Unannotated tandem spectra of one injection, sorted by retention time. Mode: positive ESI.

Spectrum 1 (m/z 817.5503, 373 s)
mz,intensity
810.577,7
809.580,15
808.578,14
807.576,12
806.567,100
769.474,19
759.566,10
645.485,15
184.073,24

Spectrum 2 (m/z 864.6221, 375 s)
mz,intensity
864.621,12
806.567,100
184.074,11

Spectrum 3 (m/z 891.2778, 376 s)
mz,intensity
891.275,78
833.583,100
832.584,46
806.586,16
806.557,24
184.073,24
59.062,7

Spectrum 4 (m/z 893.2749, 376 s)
mz,intensity
893.273,69
858.637,4
835.589,4
834.615,5
834.587,29
833.504,7
806.566,100
806.518,4
184.073,9
59.062,7

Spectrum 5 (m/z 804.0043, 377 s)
mz,intensity
784.574,34
783.570,100
782.567,96
621.484,5
185.076,6
184.073,59

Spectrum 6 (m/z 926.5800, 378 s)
mz,intensity
926.583,24
732.551,100
184.073,11

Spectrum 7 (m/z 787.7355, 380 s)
mz,intensity
783.570,8
782.569,100
759.570,10
758.569,87
187.081,7
186.078,25
185.076,18
184.073,74

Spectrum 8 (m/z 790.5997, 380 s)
mz,intensity
782.567,100
758.567,13
732.555,10
605.547,9
184.073,33

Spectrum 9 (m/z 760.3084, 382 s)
mz,intensity
758.132,5
186.078,14
185.076,41
184.073,100
125.000,6

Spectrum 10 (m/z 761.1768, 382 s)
mz,intensity
186.078,18
185.076,34
184.073,100
125.000,4

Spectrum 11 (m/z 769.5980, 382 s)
mz,intensity
761.580,5
760.571,6
759.571,7
758.567,40
752.553,7
721.480,6
597.484,5
580.537,100
579.533,13
184.073,11

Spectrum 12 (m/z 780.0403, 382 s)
mz,intensity
760.574,44
759.571,100
758.568,69
721.475,5
597.484,4
185.076,6
184.073,45

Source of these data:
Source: Homo sapiens
Method: positive mode QTOF
Material: fasted plasma
Clinical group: bipolar disorder (type I)
Data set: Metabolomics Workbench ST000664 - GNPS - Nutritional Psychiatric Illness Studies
